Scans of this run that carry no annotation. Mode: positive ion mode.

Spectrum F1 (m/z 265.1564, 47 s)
83.049 | 4
101.060 | 6
120.081 | 8
122.072 | 40
123.092 | 16
130.065 | 5
144.048 | 15
147.089 | 4
163.088 | 8
165.104 | 100
166.107 | 14
265.156 | 85

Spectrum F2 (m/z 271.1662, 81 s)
81.072 | 7
84.079 | 8
93.045 | 7
94.066 | 13
109.076 | 6
120.080 | 6
124.078 | 8
129.102 | 8
134.095 | 6
136.076 | 11
168.109 | 6
192.103 | 5
195.120 | 9
251.141 | 5
269.147 | 12
271.167 | 100

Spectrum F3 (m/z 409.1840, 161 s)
84.080 | 4
86.096 | 4
110.072 | 4
120.082 | 8
129.103 | 6
136.076 | 7
349.185 | 28
350.188 | 4
407.190 | 87
409.185 | 100

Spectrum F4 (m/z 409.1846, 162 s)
120.080 | 6
129.104 | 5
136.076 | 5
349.185 | 33
350.188 | 5
407.189 | 100
409.186 | 57

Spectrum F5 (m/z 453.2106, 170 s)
86.096 | 7
120.081 | 6
129.104 | 7
393.211 | 22
451.216 | 100
453.211 | 99

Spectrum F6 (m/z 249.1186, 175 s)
93.058 | 8
101.060 | 5
103.054 | 5
119.084 | 5
137.013 | 5
145.018 | 8
150.129 | 100
151.133 | 10
161.067 | 6
163.028 | 12
181.039 | 6
184.075 | 5
186.093 | 9
189.045 | 7
191.081 | 6
205.095 | 6
207.055 | 19
227.106 | 9
233.069 | 10
249.120 | 11

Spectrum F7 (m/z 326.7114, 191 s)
89.060 | 7
120.080 | 5
126.092 | 7
133.087 | 9
136.077 | 61
164.072 | 100
165.074 | 15
180.103 | 7
182.083 | 21
210.094 | 8
224.133 | 6
228.104 | 10
324.187 | 4

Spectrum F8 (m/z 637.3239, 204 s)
343.167 | 39
344.174 | 100
345.178 | 21
469.258 | 20
470.262 | 7
512.240 | 14
513.244 | 4
637.324 | 40

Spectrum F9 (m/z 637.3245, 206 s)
343.167 | 42
344.174 | 100
345.178 | 23
469.258 | 19
470.263 | 7
512.241 | 13
513.244 | 4
637.324 | 37

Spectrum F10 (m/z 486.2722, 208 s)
86.096 | 4
110.072 | 9
138.093 | 9
156.078 | 11
168.067 | 10
178.098 | 5
180.103 | 15
182.085 | 9
196.109 | 21
289.119 | 4
304.120 | 5
343.178 | 7
345.146 | 20
346.148 | 5
349.141 | 15
359.198 | 60
360.201 | 16
361.189 | 100
362.192 | 22
484.294 | 25
486.272 | 23

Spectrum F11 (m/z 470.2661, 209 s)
110.072 | 22
126.092 | 5
156.078 | 37
166.088 | 9
180.103 | 9
285.162 | 5
344.175 | 15
345.182 | 100
346.186 | 23
468.308 | 16
470.266 | 65

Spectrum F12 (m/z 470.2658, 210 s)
110.072 | 8
126.092 | 7
156.078 | 15
166.087 | 8
180.103 | 6
285.161 | 4
344.174 | 10
345.182 | 100
346.185 | 23
468.307 | 8
470.266 | 53

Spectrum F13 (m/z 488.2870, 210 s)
110.071 | 6
120.081 | 4
178.099 | 26
180.103 | 7
184.110 | 5
196.110 | 100
197.113 | 12
345.147 | 5
361.188 | 8
474.359 | 9
488.288 | 19

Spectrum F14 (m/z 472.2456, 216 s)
124.077 | 5
156.078 | 5
166.087 | 6
168.066 | 5
168.103 | 11
180.103 | 100
181.106 | 16
303.172 | 16
345.182 | 41
346.184 | 10
347.163 | 15
348.166 | 4
469.312 | 10
470.265 | 21
470.316 | 4

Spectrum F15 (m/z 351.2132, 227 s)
93.071 | 58
105.070 | 47
109.102 | 44
126.093 | 72
138.092 | 91
145.102 | 48
148.075 | 54
149.097 | 52
150.091 | 82
157.100 | 46
159.120 | 50
164.110 | 89
166.087 | 100
180.103 | 64
182.119 | 75
201.094 | 53
205.105 | 79
216.100 | 51
222.130 | 91
224.130 | 53
233.129 | 57
257.192 | 95
290.216 | 99
303.200 | 48
308.224 | 95
349.194 | 66
349.256 | 58
351.218 | 59

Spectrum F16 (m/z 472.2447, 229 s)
111.056 | 23
125.098 | 5
126.091 | 8
147.120 | 6
157.062 | 52
158.065 | 7
166.088 | 7
180.103 | 67
181.106 | 9
269.130 | 11
287.141 | 44
288.142 | 10
302.137 | 7
303.172 | 7
329.150 | 9
330.136 | 16
331.132 | 5
345.146 | 100
346.149 | 18
347.161 | 73
348.166 | 15
376.299 | 6
412.226 | 18
413.226 | 6
458.363 | 11
469.293 | 51
470.294 | 23
472.247 | 41

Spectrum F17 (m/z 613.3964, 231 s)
122.097 | 6
164.108 | 7
180.104 | 26
181.106 | 5
182.119 | 100
183.122 | 10
247.182 | 23
289.193 | 6
307.203 | 90
308.206 | 18

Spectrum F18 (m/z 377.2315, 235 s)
91.056 | 4
95.052 | 4
97.064 | 4
101.064 | 5
105.071 | 5
119.089 | 4
131.086 | 7
133.065 | 5
133.105 | 4
135.118 | 6
139.040 | 4
143.088 | 4
145.100 | 4
146.105 | 4
147.114 | 5
159.118 | 4
166.087 | 4
173.133 | 5
192.105 | 10
194.118 | 5
202.122 | 5
232.099 | 6
261.185 | 14
357.268 | 4
359.219 | 13
360.256 | 5
375.216 | 7
377.232 | 100

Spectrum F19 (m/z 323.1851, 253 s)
95.086 | 5
108.080 | 14
119.086 | 13
124.082 | 7
133.100 | 6
135.079 | 9
136.111 | 15
137.096 | 6
147.083 | 7
150.092 | 7
154.061 | 5
159.118 | 6
170.113 | 5
179.143 | 6
180.103 | 18
196.135 | 21
243.115 | 6
247.073 | 6
321.256 | 7
323.185 | 100

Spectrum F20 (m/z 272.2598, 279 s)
104.071 | 30
106.087 | 4
107.086 | 5
115.054 | 43
135.045 | 100
143.050 | 31
150.056 | 6
159.046 | 10
171.045 | 24
172.048 | 4
173.065 | 6
174.066 | 4
201.056 | 88
202.058 | 10
256.268 | 7
272.259 | 99

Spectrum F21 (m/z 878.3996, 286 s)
308.127 | 100
309.130 | 18
310.138 | 4
326.138 | 11

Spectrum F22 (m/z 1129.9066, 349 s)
323.276 | 4
341.286 | 13
359.296 | 100
360.300 | 26

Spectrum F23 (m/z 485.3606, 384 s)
107.091 | 1
121.101 | 1
123.043 | 1
162.024 | 1
165.092 | 1
166.098 | 1
175.112 | 1
177.161 | 1
180.105 | 1
181.089 | 1
187.073 | 1
191.105 | 1
313.277 | 1
314.280 | 1
319.260 | 1
321.279 | 3
335.194 | 1
343.226 | 1
398.307 | 1
465.359 | 1
482.265 | 1
482.369 | 8
483.346 | 10
485.361 | 100

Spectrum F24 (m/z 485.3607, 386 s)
165.094 | 2
166.092 | 1
180.106 | 2
181.084 | 2
187.044 | 2
193.087 | 2
217.198 | 2
221.083 | 1
237.110 | 3
301.059 | 1
302.063 | 1
313.278 | 5
319.261 | 2
321.282 | 4
357.279 | 2
397.269 | 2
418.294 | 2
452.358 | 1
465.332 | 2
482.262 | 2
482.315 | 3
482.370 | 16
482.818 | 3
483.237 | 2
483.267 | 2
483.347 | 13
483.371 | 16
485.359 | 100

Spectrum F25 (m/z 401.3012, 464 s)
211.106 | 5
398.342 | 7
399.201 | 5
399.268 | 5
399.309 | 18
401.300 | 100

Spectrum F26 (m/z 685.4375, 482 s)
200.955 | 1
216.923 | 1
242.944 | 1
667.454 | 1
682.137 | 1
682.493 | 16
682.995 | 12
683.132 | 1
683.445 | 2
683.491 | 6
683.616 | 2
685.437 | 100

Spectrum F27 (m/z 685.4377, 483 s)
158.965 | 1
200.953 | 1
216.925 | 1
226.955 | 1
620.430 | 1
638.094 | 1
681.800 | 1
682.206 | 1
682.495 | 10
682.633 | 1
682.842 | 1
682.996 | 10
683.124 | 1
683.339 | 1
683.494 | 5
683.593 | 1
683.634 | 2
685.438 | 100

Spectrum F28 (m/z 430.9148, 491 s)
90.977 | 39
158.966 | 39
184.896 | 4
226.952 | 25
429.332 | 100

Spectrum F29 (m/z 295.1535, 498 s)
90.977 | 100
158.965 | 27
172.086 | 9
179.068 | 21
180.073 | 5
184.893 | 7
226.955 | 12
235.099 | 7
237.113 | 20
254.285 | 9
293.136 | 6

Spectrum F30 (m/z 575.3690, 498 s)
164.921 | 4
209.056 | 48
210.059 | 4
475.354 | 100
476.357 | 41
477.362 | 5
493.364 | 6
575.371 | 14

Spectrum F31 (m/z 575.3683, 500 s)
142.939 | 5
164.923 | 11
200.954 | 4
209.057 | 33
475.352 | 100
476.358 | 30
477.361 | 5
493.359 | 5
575.367 | 10

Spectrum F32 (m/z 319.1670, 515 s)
184.891 | 22
213.115 | 14
237.115 | 8
238.105 | 8
278.144 | 6
280.111 | 4
319.168 | 100

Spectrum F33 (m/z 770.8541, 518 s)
90.976 | 6
158.966 | 19
226.953 | 100
294.941 | 5
362.928 | 24
430.914 | 15

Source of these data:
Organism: Homo sapiens
MS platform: maXis
Run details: method: positive polarity, maXis Q-TOF; material: homogenized human fecal material
Study: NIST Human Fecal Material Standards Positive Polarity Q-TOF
